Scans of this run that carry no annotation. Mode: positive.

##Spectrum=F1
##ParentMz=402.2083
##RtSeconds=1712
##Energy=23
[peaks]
60.0464 <423>
114.8720 <406>
228.9722 <1000>
311.8345 <367>
352.4271 <450>

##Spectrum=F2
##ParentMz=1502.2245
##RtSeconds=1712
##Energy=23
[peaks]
155.9542 <538>
156.2333 <645>
158.2786 <567>
163.4778 <550>
196.5575 <554>
202.0892 <1000>
206.6178 <576>
222.1161 <493>
222.9844 <621>
224.0785 <514>
381.0918 <600>
402.2705 <524>
561.5789 <639>
817.0699 <558>
1069.4277 <740>
1483.0751 <604>

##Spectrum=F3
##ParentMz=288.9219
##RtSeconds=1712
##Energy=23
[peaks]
62.9827 <939>
155.0347 <835>
220.9341 <1000>

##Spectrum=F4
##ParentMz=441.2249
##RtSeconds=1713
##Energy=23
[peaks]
66.9573 <38>
78.0144 <37>
81.0254 <43>
120.0775 <36>
329.2465 <37>
441.2245 <1000>

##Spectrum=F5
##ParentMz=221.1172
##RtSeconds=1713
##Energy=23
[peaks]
59.9600 <66>
82.0060 <71>
90.9768 <187>
202.0893 <108>
221.1172 <1000>

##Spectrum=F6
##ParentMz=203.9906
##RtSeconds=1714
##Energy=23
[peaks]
75.7681 <159>
76.7797 <155>
114.6027 <140>
114.7458 <195>
129.6096 <140>
203.9905 <1000>

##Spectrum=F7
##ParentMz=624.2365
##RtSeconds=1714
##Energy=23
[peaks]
82.0124 <548>
163.1790 <643>
170.9922 <542>
202.0894 <1000>
228.9689 <695>
277.2987 <571>
624.2393 <567>

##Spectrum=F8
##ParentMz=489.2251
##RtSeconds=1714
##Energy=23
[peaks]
202.0895 <161>
228.9685 <100>
245.8074 <88>
311.7030 <90>
418.9977 <111>
489.2256 <1000>

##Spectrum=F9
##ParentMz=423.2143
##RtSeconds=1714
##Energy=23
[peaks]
56.0633 <94>
60.0027 <84>
113.9229 <96>
161.8103 <103>
196.8500 <117>
202.0894 <187>
219.9212 <99>
256.9226 <96>
382.7081 <97>
423.2147 <1000>

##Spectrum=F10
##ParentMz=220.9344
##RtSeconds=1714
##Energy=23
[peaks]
90.9768 <690>
120.0607 <194>
202.0778 <1000>

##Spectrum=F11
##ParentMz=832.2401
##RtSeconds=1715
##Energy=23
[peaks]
88.9783 <75>
101.8722 <82>
152.1166 <72>
202.0773 <424>
203.0826 <77>
221.0846 <121>
228.9675 <102>
238.2672 <91>
239.0948 <128>
281.0527 <103>
299.0621 <291>
355.0700 <1000>
429.0893 <176>
438.4631 <87>
503.1086 <101>
666.1176 <85>

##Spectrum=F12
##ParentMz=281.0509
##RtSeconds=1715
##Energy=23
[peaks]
91.0254 <182>
157.0725 <211>
202.0782 <1000>
207.8280 <184>
228.9601 <560>
228.9752 <242>
242.9316 <184>
281.0504 <548>

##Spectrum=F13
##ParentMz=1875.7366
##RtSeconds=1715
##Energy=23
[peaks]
162.3049 <208>
170.3706 <200>
175.2667 <251>
201.3945 <209>
202.0775 <1000>
228.9682 <321>
231.6586 <216>
253.8242 <222>
337.0422 <227>
380.3476 <204>
445.5934 <284>
619.5495 <228>
885.6582 <230>
957.0041 <221>
977.0516 <233>
1195.3291 <207>
1787.4579 <238>

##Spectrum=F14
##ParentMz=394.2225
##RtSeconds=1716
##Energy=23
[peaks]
73.0899 <165>
83.9184 <197>
88.9783 <220>
107.1482 <192>
183.1813 <201>
202.0775 <1000>
202.7868 <184>
209.2190 <224>
228.9623 <300>
274.1603 <198>
339.1291 <193>
358.2585 <220>

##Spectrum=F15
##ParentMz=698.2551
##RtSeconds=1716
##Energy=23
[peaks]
77.9449 <143>
202.0775 <1000>
369.1225 <220>
384.1532 <164>

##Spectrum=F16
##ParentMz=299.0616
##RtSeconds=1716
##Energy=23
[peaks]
66.0592 <153>
202.0778 <1000>
228.9617 <671>
299.0621 <219>

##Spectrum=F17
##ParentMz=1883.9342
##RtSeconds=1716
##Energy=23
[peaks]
178.4929 <211>
202.0778 <1000>
256.4536 <152>
282.3030 <167>
780.1219 <166>

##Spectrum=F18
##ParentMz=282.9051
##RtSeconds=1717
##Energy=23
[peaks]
67.0863 <190>
95.8695 <151>
136.1464 <176>
202.0774 <1000>
228.9682 <228>

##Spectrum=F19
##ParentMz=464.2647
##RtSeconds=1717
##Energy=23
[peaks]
52.4721 <180>
58.4205 <175>
75.1447 <188>
97.4671 <179>
111.0941 <188>
115.2055 <195>
121.6001 <205>
131.8225 <194>
202.0775 <1000>
326.4385 <174>

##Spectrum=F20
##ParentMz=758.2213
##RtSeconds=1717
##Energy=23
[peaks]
88.9782 <52>
149.0450 <114>
167.0555 <81>
221.0847 <155>
225.0430 <95>
239.0953 <188>
281.0507 <433>
299.0615 <1000>
341.0184 <148>
346.0335 <53>
355.0701 <429>
359.0284 <390>
369.1226 <75>
415.0370 <482>
429.0880 <580>
452.2469 <59>
503.1071 <570>
529.1650 <52>
758.2194 <71>

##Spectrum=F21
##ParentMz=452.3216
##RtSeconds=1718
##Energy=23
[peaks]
68.9710 <1000>
91.9297 <995>
153.8581 <921>
215.1062 <984>
228.9640 <990>
246.9499 <861>

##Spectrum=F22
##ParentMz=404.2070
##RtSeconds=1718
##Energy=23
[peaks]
89.9634 <916>
104.9745 <663>
112.0968 <686>
228.9710 <1000>
301.0385 <811>
320.8016 <727>

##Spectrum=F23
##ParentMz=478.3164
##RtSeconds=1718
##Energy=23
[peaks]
124.0879 <809>
144.0758 <782>
211.1854 <783>
219.0934 <1000>
386.0346 <944>
387.7936 <816>

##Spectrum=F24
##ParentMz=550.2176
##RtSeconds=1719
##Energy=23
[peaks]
194.9151 <822>
199.7859 <1000>
203.9814 <884>
460.6716 <854>

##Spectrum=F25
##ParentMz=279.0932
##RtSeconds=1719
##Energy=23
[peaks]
58.8395 <42>
62.1998 <41>
62.2705 <39>
248.1937 <36>
279.0931 <1000>

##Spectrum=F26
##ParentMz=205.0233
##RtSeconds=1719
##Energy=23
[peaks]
65.9125 <67>
88.9782 <187>
160.0617 <75>
205.0232 <1000>

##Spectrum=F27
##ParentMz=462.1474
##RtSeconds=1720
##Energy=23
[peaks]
123.9120 <531>
124.0053 <600>
202.0893 <1000>
272.1920 <644>
395.7778 <597>

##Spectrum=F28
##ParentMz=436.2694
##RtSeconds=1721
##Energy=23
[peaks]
88.9784 <964>
109.9042 <752>
113.9659 <757>
205.9536 <1000>
228.9625 <1000>
287.7982 <820>
294.8430 <905>
383.0554 <779>

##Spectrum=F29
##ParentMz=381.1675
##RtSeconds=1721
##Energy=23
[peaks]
94.1246 <61>
98.9174 <52>
152.0584 <60>
202.0894 <107>
228.9633 <77>
381.1667 <1000>

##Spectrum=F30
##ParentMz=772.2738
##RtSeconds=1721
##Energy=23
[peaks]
80.9478 <236>
99.9402 <242>
194.1054 <258>
202.0891 <486>
228.9612 <1000>
242.2990 <238>
248.1657 <207>
274.9272 <245>
754.8753 <312>

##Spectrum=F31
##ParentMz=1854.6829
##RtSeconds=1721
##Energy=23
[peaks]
159.1463 <791>
206.3553 <832>
223.9594 <805>
226.7202 <862>
269.1218 <854>
344.6234 <826>
371.5293 <804>
373.1869 <834>
534.3089 <721>
624.5054 <962>
780.6475 <1000>
1060.7876 <922>

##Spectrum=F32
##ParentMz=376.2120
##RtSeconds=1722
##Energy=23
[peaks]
57.9701 <782>
69.0656 <831>
91.0524 <839>
143.1483 <908>
152.9266 <803>
154.9831 <1000>
155.0346 <788>
174.9661 <841>
193.9613 <766>
203.0714 <866>
268.0717 <814>
306.3770 <816>
306.6724 <988>
318.6624 <812>
336.8995 <793>

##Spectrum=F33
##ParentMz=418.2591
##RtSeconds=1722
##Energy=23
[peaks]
65.0933 <479>
66.9050 <507>
80.0326 <690>
90.9539 <595>
130.0592 <623>
150.1369 <544>
202.0892 <1000>
212.1207 <556>
218.8881 <622>
349.8810 <568>

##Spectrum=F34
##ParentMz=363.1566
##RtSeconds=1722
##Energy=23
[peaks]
202.0659 <216>
202.0893 <258>
214.7695 <115>
355.9661 <129>
363.1568 <1000>

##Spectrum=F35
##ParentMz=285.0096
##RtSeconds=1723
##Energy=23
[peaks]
71.0853 <1000>
76.9083 <989>

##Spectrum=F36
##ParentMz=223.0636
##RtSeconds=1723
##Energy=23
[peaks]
59.1194 <200>
61.1941 <243>
65.2001 <251>
68.4790 <219>
116.9432 <210>
133.7521 <219>
170.2263 <222>
202.0893 <351>
223.0638 <1000>

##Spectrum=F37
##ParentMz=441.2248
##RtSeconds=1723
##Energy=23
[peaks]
54.8947 <33>
100.0104 <34>
110.0809 <37>
146.1265 <30>
147.1743 <31>
191.8305 <38>
429.1250 <35>
441.2246 <1000>

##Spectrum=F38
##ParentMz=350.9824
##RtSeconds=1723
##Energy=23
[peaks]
51.7191 <660>
54.1224 <643>
54.4413 <742>
90.9768 <1000>
92.0184 <656>
93.7033 <780>
114.1701 <629>
159.5764 <696>
184.3109 <771>
203.0691 <729>
211.5563 <710>
225.4497 <774>

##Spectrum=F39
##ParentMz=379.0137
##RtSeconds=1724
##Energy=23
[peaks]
63.9601 <532>
70.0202 <505>
83.0770 <486>
109.1255 <524>
109.9495 <604>
135.9394 <511>
147.0118 <519>
202.0894 <1000>
243.0272 <452>

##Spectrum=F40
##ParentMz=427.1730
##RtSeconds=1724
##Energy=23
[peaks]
85.8923 <230>
88.9229 <222>
111.8922 <240>
123.0687 <222>
228.9610 <814>
420.9366 <241>
427.1717 <1000>

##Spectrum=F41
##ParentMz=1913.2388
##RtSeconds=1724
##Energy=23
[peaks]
163.6808 <851>
170.4561 <753>
288.4592 <1000>
604.6739 <741>
624.5060 <952>
636.3703 <749>
690.3497 <831>
983.2286 <826>

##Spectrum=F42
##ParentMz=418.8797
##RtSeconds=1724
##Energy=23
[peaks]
58.2849 <986>
59.4790 <912>
59.4890 <844>
75.7354 <965>
85.4801 <1000>
87.9206 <848>
104.4657 <859>
116.9320 <836>
126.8982 <897>
127.7525 <961>
245.6806 <948>

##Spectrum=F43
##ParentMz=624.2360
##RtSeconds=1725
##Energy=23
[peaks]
202.0894 <1000>
228.9703 <767>
524.3861 <558>
548.8816 <466>

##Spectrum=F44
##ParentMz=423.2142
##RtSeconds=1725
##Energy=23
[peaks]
173.7912 <104>
202.0659 <199>
202.0893 <222>
232.0350 <124>
338.2645 <102>
423.2143 <1000>

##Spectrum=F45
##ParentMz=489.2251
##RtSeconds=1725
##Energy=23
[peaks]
85.0016 <77>
209.0571 <71>
327.2584 <73>
387.2027 <67>
431.6933 <68>
477.2417 <78>
489.2253 <1000>

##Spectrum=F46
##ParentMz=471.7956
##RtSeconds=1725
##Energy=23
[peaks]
70.0652 <743>
108.0130 <702>
116.1398 <1000>
238.1613 <784>
253.9925 <899>
276.0732 <894>
375.0195 <819>
421.9304 <845>
454.9839 <883>

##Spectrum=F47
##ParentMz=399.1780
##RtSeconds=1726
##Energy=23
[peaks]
75.0752 <21>
92.0412 <22>
220.1145 <20>
228.9685 <46>
272.9274 <22>
399.1776 <1000>

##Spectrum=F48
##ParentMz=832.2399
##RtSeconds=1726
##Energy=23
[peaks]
202.0891 <152>
221.0847 <132>
239.0959 <151>
280.8926 <96>
281.0515 <128>
299.0615 <370>
355.0703 <1000>
359.0287 <120>
415.0354 <192>
429.0890 <250>
637.7631 <84>

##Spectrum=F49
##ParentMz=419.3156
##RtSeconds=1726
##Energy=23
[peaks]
56.9601 <546>
64.9677 <511>
74.0205 <500>
164.9706 <514>
202.0894 <1000>
229.2427 <490>

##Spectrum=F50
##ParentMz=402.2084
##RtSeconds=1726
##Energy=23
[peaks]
58.5132 <916>
64.3887 <809>
76.3488 <821>
78.8406 <1000>
81.4017 <840>
115.6486 <792>
137.2706 <836>
147.5286 <801>
168.2374 <788>
190.4543 <894>
204.0287 <806>
243.5508 <722>
261.4130 <824>
309.7864 <826>
338.4814 <772>
389.3896 <913>

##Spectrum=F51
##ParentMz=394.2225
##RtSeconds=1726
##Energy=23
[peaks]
70.0779 <503>
76.9595 <448>
88.9782 <596>
182.0607 <487>
228.9670 <1000>
266.2786 <498>
331.0432 <576>

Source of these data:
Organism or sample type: Homo sapiens
MS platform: Thermo Orbitrap Exploris 240
Preparation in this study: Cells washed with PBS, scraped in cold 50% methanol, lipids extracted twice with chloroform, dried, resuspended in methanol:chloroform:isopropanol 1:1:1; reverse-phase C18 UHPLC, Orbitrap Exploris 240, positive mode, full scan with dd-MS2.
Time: 24 hours post infection
Strain: HFF-hTERT fibroblasts
Treatment: mock infection
Material: cultured fibroblast cells
Sample: infection status: Uninfected
Dataset: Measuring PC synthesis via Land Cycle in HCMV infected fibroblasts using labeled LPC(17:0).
